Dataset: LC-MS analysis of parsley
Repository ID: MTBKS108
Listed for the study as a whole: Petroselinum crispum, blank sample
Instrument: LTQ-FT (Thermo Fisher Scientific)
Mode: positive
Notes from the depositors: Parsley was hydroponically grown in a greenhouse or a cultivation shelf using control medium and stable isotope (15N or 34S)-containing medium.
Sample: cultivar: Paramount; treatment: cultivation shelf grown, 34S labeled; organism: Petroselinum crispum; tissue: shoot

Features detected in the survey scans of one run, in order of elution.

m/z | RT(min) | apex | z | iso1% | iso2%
967.4208 | 82.80 | 3.9e4 | - | - | -
962.2441 | 82.80 | 3.5e4 | - | - | -
518.4638 | 82.80 | 2.8e4 | - | - | -
610.5650 | 82.80 | 2.7e4 | - | - | -
563.8358 | 82.80 | 2.4e4 | - | - | -
952.5890 | 82.87 | 1.8e5 | - | - | -
287.2118 | 82.87 | 7.7e4 | - | - | -
561.1973 | 83.01 | 2.9e4 | - | - | -
520.2132 | 83.01 | 2.6e4 | - | - | -
613.6931 | 83.01 | 2.0e4 | - | - | -
598.3177 | 83.09 | 3.6e4 | - | - | -
293.2108 | 83.09 | 3.6e4 | - | - | -
547.2979 | 83.09 | 2.8e4 | - | - | -
558.2957 | 83.16 | 9.1e4 | 1 | 27 | -
542.3219 | 83.16 | 5.3e4 | - | - | -
832.6232 | 83.16 | 4.7e4 | 1 | 73 | -
539.3127 | 83.16 | 4.5e4 | - | - | -
184.0731 | 83.16 | 2.7e4 | - | - | -
517.7173 | 83.22 | 3.3e4 | - | - | -
747.0927 | 83.22 | 2.6e4 | - | - | -
990.5527 | 83.29 | 4.5e4 | - | - | -
953.5922 | 83.35 | 9.3e4 | - | - | -
450.2852 | 83.49 | 1.4e5 | 1 | 27 | -
455.2403 | 83.49 | 1.1e5 | 1 | 22 | -
251.2003 | 83.49 | 8.6e4 | 1 | 13 | -
277.2158 | 83.49 | 5.5e4 | - | - | -
269.2105 | 83.49 | 3.6e4 | - | - | -
973.6265 | 83.56 | 5.0e4 | - | - | -
213.1483 | 83.62 | 3.6e4 | - | - | -
1120.6045 | 83.62 | 2.5e4 | - | - | -
1124.0960 | 83.62 | 2.5e4 | - | - | -
313.2733 | 83.68 | 1.2e5 | 1 | 19 | -
436.2811 | 83.75 | 3.8e4 | - | - | -
397.2167 | 83.84 | 2.0e4 | - | - | -
902.5516 | 83.92 | 3.5e4 | - | - | -
312.3620 | 83.98 | 1.3e5 | 1 | 22 | -
443.2997 | 84.13 | 4.0e4 | - | - | -
565.1481 | 84.13 | 2.8e4 | - | - | -
522.2824 | 84.26 | 1.9e5 | 1 | 25 | -
679.4038 | 84.26 | 1.6e5 | - | - | -
714.4411 | 84.26 | 1.4e5 | 1 | 37 | -
735.3704 | 84.26 | 1.1e5 | 1 | 42 | -
517.3516 | 84.26 | 1.0e5 | 1 | 35 | -
719.3965 | 84.26 | 8.4e4 | - | - | -
661.3928 | 84.26 | 5.1e4 | - | - | -
697.4152 | 84.26 | 4.9e4 | - | - | -
617.4182 | 84.26 | 2.6e4 | 1 | 51 | -
745.4984 | 84.40 | 4.0e4 | - | - | -
678.4332 | 84.40 | 2.5e4 | - | - | -
673.3245 | 84.49 | 3.8e4 | - | - | -
480.3083 | 84.59 | 7.8e4 | 1 | 25 | -
825.4609 | 84.73 | 3.5e4 | 1 | 44 | -
747.5156 | 84.73 | 3.1e4 | - | - | -
1120.6079 | 84.73 | 2.1e4 | - | - | -
680.4841 | 84.85 | 4.3e4 | 1 | 49 | -
449.2660 | 84.92 | 1.3e5 | 1 | 26 | -
466.2924 | 84.92 | 2.0e4 | - | - | -
337.2733 | 85.05 | 6.9e4 | 1 | 28 | -
814.5312 | 85.12 | 5.0e4 | 1 | 51 | -
248.2007 | 85.12 | 4.1e4 | - | - | -
779.4941 | 85.12 | 3.2e4 | - | - | -
848.4967 | 85.42 | 2.8e4 | - | - | -
694.4286 | 85.49 | 7.4e4 | 1 | 36 | -
813.4624 | 85.49 | 3.2e4 | - | - | -
835.4593 | 85.55 | 5.3e4 | 1 | 49 | -
819.4849 | 85.60 | 3.5e4 | - | - | -
761.4840 | 85.60 | 2.5e4 | - | - | -
814.5372 | 85.67 | 4.6e4 | - | - | -
343.2268 | 85.67 | 3.2e4 | - | - | -
355.2840 | 85.72 | 5.5e4 | - | - | -
499.3259 | 85.79 | 9.5e4 | 1 | 32 | -
534.3631 | 85.79 | 8.5e4 | 1 | 32 | -
517.3348 | 85.79 | 8.5e4 | - | - | -
555.2928 | 85.79 | 7.6e4 | 1 | 24 | -
539.3174 | 85.79 | 3.8e4 | - | - | -
289.2270 | 85.87 | 3.0e4 | - | - | -
967.4097 | 85.95 | 2.6e4 | - | - | -
612.6494 | 85.95 | 2.2e4 | - | - | -
218.0206 | 86.01 | 2.2e4 | - | - | -
339.0627 | 86.09 | 2.3e4 | - | - | -
813.4646 | 86.27 | 2.8e4 | - | - | -
658.4083 | 86.44 | 6.0e4 | - | - | -
395.2411 | 86.44 | 2.4e4 | - | - | -
193.0859 | 86.59 | 2.4e4 | - | - | -
860.5039 | 86.66 | 3.0e4 | - | - | -
636.4380 | 86.73 | 4.4e4 | - | - | -
562.0732 | 86.80 | 4.3e4 | - | - | -
496.3390 | 86.87 | 1.0e5 | 1 | 23 | -
385.5517 | 86.87 | 2.8e4 | - | - | -
745.3879 | 86.87 | 2.0e4 | - | - | -
911.3674 | 86.93 | 1.1e5 | - | - | -
351.5194 | 86.93 | 9.9e4 | 2 | 43 | -
453.6140 | 86.93 | 7.5e4 | 2 | 59 | -
614.7406 | 86.93 | 5.0e4 | - | - | -
445.6273 | 86.93 | 4.8e4 | - | - | -
612.6464 | 86.93 | 4.7e4 | - | - | -
293.2107 | 86.93 | 4.5e4 | - | - | -
1124.1229 | 86.93 | 4.5e4 | - | - | -
677.0207 | 86.93 | 4.4e4 | - | - | -
652.1570 | 86.93 | 4.2e4 | - | - | -
959.6868 | 86.93 | 3.8e4 | - | - | -
368.5949 | 86.93 | 3.3e4 | - | - | -
613.6943 | 86.93 | 3.2e4 | - | - | -
565.1526 | 86.93 | 2.9e4 | - | - | -
518.4650 | 86.93 | 2.8e4 | - | - | -
568.1453 | 86.99 | 1.8e5 | 2 | 63 | -
517.7177 | 86.99 | 6.0e4 | - | - | -
562.9524 | 86.99 | 5.7e4 | - | - | -
214.2162 | 86.99 | 5.2e4 | - | - | -
750.2041 | 86.99 | 5.0e4 | - | - | -
516.9720 | 86.99 | 4.9e4 | - | - | -
967.4172 | 86.99 | 4.7e4 | - | - | -
747.0903 | 86.99 | 3.9e4 | - | - | -
552.6756 | 86.99 | 3.6e4 | - | - | -
544.3791 | 87.06 | 6.6e4 | - | - | -
745.5029 | 87.06 | 4.6e4 | 1 | 53 | -
475.2971 | 87.06 | 3.1e4 | - | - | -
485.3409 | 87.14 | 9.2e4 | - | - | -
284.2004 | 87.14 | 7.2e4 | - | - | -
573.4875 | 87.21 | 2.3e4 | - | - | -
633.4135 | 87.27 | 2.6e4 | - | - | -
826.5217 | 87.33 | 3.0e4 | - | - | -
259.1688 | 87.38 | 2.4e4 | - | - | -
636.4375 | 87.43 | 5.6e4 | 1 | 36 | -
747.5142 | 87.65 | 3.4e4 | - | - | -
733.3570 | 87.75 | 3.2e4 | 1 | 41 | -
735.3738 | 87.75 | 3.0e4 | - | - | -
714.4414 | 87.75 | 2.9e4 | 1 | 41 | -
357.2421 | 87.90 | 6.9e4 | - | - | -
245.1170 | 87.90 | 3.8e4 | - | - | -
962.2432 | 87.90 | 2.3e4 | - | - | -
279.2317 | 87.99 | 5.3e4 | - | - | -
557.4560 | 87.99 | 4.6e4 | - | - | -
546.3187 | 88.22 | 1.4e5 | 1 | 32 | 23
733.5174 | 88.22 | 7.6e4 | 1 | 58 | -
580.3234 | 88.22 | 5.9e4 | 1 | 27 | -
327.0778 | 88.43 | 3.7e4 | - | - | -
391.2638 | 88.56 | 5.8e4 | 1 | 22 | -
373.2540 | 88.56 | 2.4e4 | - | - | -
623.3787 | 88.83 | 1.2e5 | 1 | 35 | -
605.3680 | 88.83 | 7.2e4 | - | - | -
277.1432 | 88.83 | 6.8e4 | 1 | 18 | -
461.3260 | 88.83 | 2.7e4 | - | - | -
729.4210 | 88.83 | 2.1e4 | - | - | -
679.3448 | 88.88 | 1.9e5 | 1 | 37 | 15
658.4154 | 88.88 | 1.6e5 | 1 | 34 | -
663.3691 | 88.88 | 1.1e5 | 1 | 41 | -
506.3238 | 89.09 | 1.5e5 | 1 | 30 | -
262.2163 | 89.16 | 4.0e4 | - | - | -
461.2889 | 89.16 | 2.4e4 | - | - | -
519.2113 | 89.16 | 2.1e4 | - | - | -
962.2457 | 89.33 | 2.7e4 | - | - | -
562.9541 | 89.41 | 3.3e4 | - | - | -
750.2055 | 89.41 | 2.7e4 | - | - | -
808.6238 | 89.50 | 1.4e5 | 1 | 51 | 20
534.2957 | 89.50 | 9.7e4 | 1 | 24 | -
574.3170 | 89.50 | 4.0e4 | - | - | -
518.3215 | 89.50 | 3.9e4 | 1 | 52 | -
654.4353 | 89.50 | 3.0e4 | - | - | -
1120.6134 | 89.50 | 2.3e4 | - | - | -
468.3083 | 89.58 | 2.7e4 | - | - | -
184.0731 | 89.58 | 2.2e4 | - | - | -
563.8359 | 89.58 | 2.0e4 | - | - | -
561.1951 | 89.65 | 2.8e4 | - | - | -
614.7413 | 89.65 | 2.5e4 | - | - | -
282.2789 | 89.84 | 5.6e4 | - | - | -
1120.5927 | 89.84 | 2.4e4 | - | - | -
546.3188 | 89.94 | 3.6e4 | - | - | -
747.5110 | 89.94 | 2.8e4 | - | - | -
510.3629 | 90.02 | 3.1e4 | - | - | -
407.2584 | 90.10 | 2.1e4 | - | - | -
352.2476 | 90.25 | 2.7e4 | - | - | -
373.1770 | 90.32 | 1.5e5 | 1 | 22 | -
235.1690 | 90.32 | 1.3e5 | 1 | 16 | -
357.2035 | 90.32 | 7.2e4 | 1 | 23 | -
601.4220 | 90.32 | 3.0e4 | - | - | -
398.2307 | 90.32 | 2.9e4 | - | - | -
834.6368 | 90.32 | 2.7e4 | - | - | -
419.2906 | 90.32 | 2.3e4 | - | - | -
707.3914 | 90.32 | 2.2e4 | - | - | -
670.4284 | 90.39 | 1.1e5 | 1 | 35 | -
736.4751 | 90.39 | 7.0e4 | 1 | 42 | -
217.1584 | 90.39 | 3.1e4 | - | - | -
743.4763 | 90.45 | 2.5e4 | - | - | -
959.6721 | 90.54 | 2.6e4 | - | - | -
658.4078 | 90.69 | 3.9e4 | - | - | -
389.2108 | 90.69 | 2.4e4 | - | - | -
445.1784 | 90.69 | 2.2e4 | - | - | -
726.4411 | 90.74 | 1.7e5 | 1 | 42 | 13
747.3699 | 90.74 | 1.5e5 | 1 | 42 | -
691.4040 | 90.74 | 8.3e4 | 1 | 38 | -
731.3961 | 90.74 | 7.6e4 | 1 | 40 | -
529.3517 | 90.74 | 5.1e4 | 1 | 31 | -
652.1582 | 90.74 | 2.3e4 | - | - | -
709.4152 | 90.74 | 2.2e4 | - | - | -
639.5551 | 90.86 | 2.2e4 | - | - | -
379.1878 | 90.86 | 2.0e4 | - | - | -
282.2790 | 91.01 | 7.8e4 | 1 | 27 | -
428.3368 | 91.01 | 3.4e4 | - | - | -
742.4739 | 91.01 | 2.7e4 | - | - | -
